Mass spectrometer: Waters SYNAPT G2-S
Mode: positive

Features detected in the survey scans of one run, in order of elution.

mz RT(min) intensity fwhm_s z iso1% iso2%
505.224 14.62 4.6e2 8 - - -
797.388 14.62 4.1e2 2 - - -
840.396 14.63 5.2e2 2 - - -
817.383 14.63 4.8e2 2 - - -
242.281 14.63 4.7e2 5 - - -
998.500 14.63 4.5e2 2 - - -
670.817 14.63 4.4e2 8 - - -
409.174 14.63 6.7e2 7 - - -
887.423 14.63 4.5e2 2 - - -
909.448 14.63 4.2e2 2 - - -
493.224 14.64 6.5e2 8 - - -
790.355 14.64 5.4e2 3 - - -
741.295 14.64 4.7e2 15 - - -
857.425 14.64 4.7e2 4 - - -
669.313 14.64 5.4e2 3 - - -
671.325 14.64 5.0e2 5 - - -
764.366 14.64 4.9e2 3 - - -
557.217 14.64 4.3e2 5 - - -
746.364 14.65 6.6e2 5 - - -
391.146 14.65 6.4e2 5 - - -
980.487 14.65 4.3e2 4 - - -
422.186 14.65 6.8e2 10 - - -
503.209 14.65 5.2e2 3 - - -
741.847 14.65 5.1e2 2 - - -
842.417 14.65 5.0e2 2 1 65 -
487.498 14.65 4.7e2 7 - - -
462.181 14.66 6.2e2 9 - - -
356.110 14.66 5.6e2 18 - - -
351.149 14.66 5.3e2 4 - - -
537.263 14.66 5.2e2 3 - - -
296.289 14.66 4.5e2 12 - - -
480.213 14.66 4.3e2 2 - - -
870.435 14.66 7.7e2 3 - - -
701.307 14.66 6.3e2 5 - - -
730.272 14.66 5.4e2 12 - - -
644.264 14.66 5.1e2 2 - - -
750.362 14.68 4.4e2 4 - - -
556.235 14.68 6.5e2 5 - - -
776.383 14.68 4.9e2 2 - - -
761.207 14.68 4.5e2 6 - - -
785.331 14.68 6.8e2 6 1 46 -
375.092 14.68 6.2e2 15 - - -
803.399 14.68 5.4e2 7 - - -
751.363 14.68 5.1e2 3 - - -
810.408 14.68 4.9e2 2 - - -
242.280 14.68 4.9e2 9 - - -
670.260 14.68 4.8e2 10 - - -
856.370 14.69 5.5e2 3 - - -
745.332 14.69 5.5e2 3 - - -
714.296 14.69 7.8e2 11 - - -
405.163 14.69 5.3e2 8 - - -
792.392 14.69 4.6e2 2 - - -
152.068 14.70 6.3e2 5 - - -
648.280 14.70 6.2e2 11 - - -
280.093 14.70 5.7e2 11 - - -
374.335 14.70 4.5e2 19 - - -
684.194 14.71 6.7e2 4 - - -
781.385 14.71 6.6e2 9 - - -
329.103 14.71 6.3e2 5 - - -
733.347 14.71 5.2e2 7 - - -
834.217 14.71 4.6e2 5 - - -
845.421 14.71 4.3e2 2 - - -
777.373 14.71 5.7e2 5 - - -
981.494 14.71 5.4e2 4 - - -
434.190 14.71 4.4e2 5 - - -
533.236 14.71 4.3e2 4 - - -
564.258 14.71 7.8e2 6 - - -
775.379 14.71 7.0e2 5 - - -
435.172 14.71 6.8e2 16 - - -
772.341 14.72 5.2e2 12 - - -
810.402 14.72 5.2e2 1 - - -
761.369 14.72 4.7e2 7 - - -
780.379 14.72 4.7e2 3 - - -
400.137 14.72 4.5e2 7 - - -
739.372 14.72 7.2e2 5 - - -
444.172 14.72 6.6e2 14 - - -
850.417 14.72 6.0e2 3 - - -
701.301 14.72 5.2e2 8 - - -
855.410 14.72 4.4e2 4 - - -
635.296 14.73 7.9e2 9 - - -
714.301 14.73 7.6e2 4 - - -
881.435 14.73 5.0e2 6 - - -
630.261 14.73 4.9e2 5 - - -
608.297 14.73 4.8e2 5 - - -
834.407 14.75 4.5e2 4 - - -
888.432 14.76 6.0e2 6 - - -
746.357 14.77 5.1e2 4 - - -
337.135 14.77 7.0e2 4 - - -
560.225 14.77 4.2e2 3 - - -
537.259 14.78 5.5e2 6 - - -
286.305 14.78 4.2e2 8 - - -
772.385 14.78 4.2e2 4 - - -
430.156 14.78 6.5e2 2 - - -
635.303 14.78 5.4e2 4 - - -
752.222 14.78 5.3e2 16 - - -
655.316 14.78 4.7e2 2 - - -
859.434 14.78 4.3e2 3 - - -
685.196 14.79 6.7e2 4 - - -
810.405 14.79 6.4e2 3 - - -
856.371 14.79 6.3e2 3 - - -
